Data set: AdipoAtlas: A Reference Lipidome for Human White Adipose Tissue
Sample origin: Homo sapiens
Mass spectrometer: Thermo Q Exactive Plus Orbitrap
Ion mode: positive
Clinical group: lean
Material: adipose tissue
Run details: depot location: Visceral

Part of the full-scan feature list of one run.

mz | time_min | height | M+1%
569.541 | 16.06 | 7.4e5 | -
125.986 | 16.07 | 1.0e6 | -
146.980 | 16.08 | 3.7e6 | -
809.588 | 16.09 | 2.7e6 | -
580.493 | 16.09 | 2.7e6 | 40
368.388 | 16.09 | 2.6e6 | -
794.568 | 16.09 | 1.1e6 | 46
691.574 | 16.09 | 1.0e6 | 42
186.044 | 16.09 | 8.9e5 | -
797.529 | 16.09 | 8.4e5 | 45
775.547 | 16.09 | 7.0e5 | 58
792.575 | 16.09 | 6.3e5 | -
716.566 | 16.09 | 5.4e5 | -
740.558 | 16.09 | 1.7e6 | -
125.000 | 16.10 | 1.5e6 | -
214.084 | 16.10 | 1.4e6 | -
770.569 | 16.11 | 2.1e6 | 49
703.604 | 16.11 | 1.3e6 | -
810.591 | 16.11 | 7.3e5 | 23
545.456 | 16.11 | 6.3e5 | -
739.525 | 16.11 | 5.9e5 | -
884.606 | 16.12 | 5.8e6 | 48
862.624 | 16.12 | 5.7e6 | 47
102.092 | 16.12 | 3.5e6 | -
757.042 | 16.12 | 7.7e5 | -
741.561 | 16.12 | 7.2e5 | -
703.615 | 16.12 | 6.8e5 | -
371.264 | 16.14 | 1.5e6 | 45
722.547 | 16.15 | 2.1e6 | 81
886.612 | 16.15 | 9.2e5 | -
536.503 | 16.15 | 2.9e6 | -
159.011 | 16.15 | 1.8e6 | -
214.085 | 16.15 | 1.2e6 | -
558.485 | 16.16 | 1.1e6 | -
175.891 | 16.16 | 1.0e6 | -
146.980 | 16.17 | 3.1e6 | -
859.603 | 16.17 | 8.0e5 | -
828.550 | 16.19 | 2.4e6 | 52
537.507 | 16.19 | 1.3e6 | -
776.579 | 16.19 | 6.3e5 | -
1408.147 | 16.20 | 3.8e6 | 31
726.057 | 16.20 | 3.6e6 | 18
125.000 | 16.20 | 3.5e6 | -
741.530 | 16.20 | 2.7e6 | -
858.600 | 16.20 | 1.5e6 | -
175.891 | 16.20 | 1.3e6 | -
518.493 | 16.20 | 1.3e6 | 44
704.545 | 16.20 | 1.2e6 | -
766.564 | 16.20 | 7.2e5 | -
1073.831 | 16.20 | 5.8e5 | 69
1077.843 | 16.21 | 1.2e6 | -
1074.332 | 16.22 | 6.1e5 | -
125.000 | 16.23 | 2.5e6 | -
175.891 | 16.23 | 1.1e6 | -
1078.344 | 16.23 | 5.8e5 | -
1428.123 | 16.25 | 1.3e6 | 107
1076.839 | 16.25 | 1.2e6 | 131
834.590 | 16.25 | 9.7e5 | -
790.573 | 16.26 | 2.3e6 | 47
809.577 | 16.26 | 1.2e6 | -
849.608 | 16.26 | 5.7e5 | -
141.000 | 16.27 | 4.7e6 | -
146.980 | 16.28 | 3.7e6 | -
445.367 | 16.28 | 1.6e6 | -
793.543 | 16.31 | 2.3e6 | 52
761.631 | 16.31 | 2.2e6 | 24
149.023 | 16.31 | 2.2e6 | -
544.303 | 16.31 | 2.1e6 | 30
1441.213 | 16.31 | 1.5e6 | 83
1409.103 | 16.31 | 1.5e6 | 82
526.292 | 16.31 | 7.6e5 | -
210.058 | 16.32 | 9.2e5 | -
141.000 | 16.33 | 4.7e6 | -
214.095 | 16.33 | 1.5e6 | -
742.533 | 16.34 | 1.1e6 | -
760.628 | 16.34 | 5.0e6 | -
199.188 | 16.34 | 1.9e6 | -
737.639 | 16.34 | 1.6e6 | -
114.092 | 16.34 | 1.3e6 | -
146.980 | 16.35 | 3.6e6 | -
103.956 | 16.35 | 1.2e6 | -
743.092 | 16.36 | 6.0e5 | 89
159.011 | 16.37 | 1.7e6 | -
214.084 | 16.37 | 1.5e6 | -
159.030 | 16.37 | 9.5e5 | -
212.074 | 16.38 | 2.6e6 | -
177.054 | 16.38 | 1.9e6 | -
1435.120 | 16.38 | 1.1e6 | 79
740.045 | 16.38 | 8.8e5 | 59
104.107 | 16.38 | 6.6e5 | -
728.519 | 16.39 | 3.3e6 | 51
361.273 | 16.39 | 1.2e6 | -
741.655 | 16.39 | 6.9e5 | -
764.521 | 16.39 | 6.0e5 | 61
751.571 | 16.40 | 8.2e5 | -
159.011 | 16.41 | 1.7e6 | -
822.522 | 16.41 | 8.8e5 | 66
160.023 | 16.41 | 7.6e5 | -
770.509 | 16.42 | 8.1e5 | -
732.585 | 16.43 | 7.1e5 | -
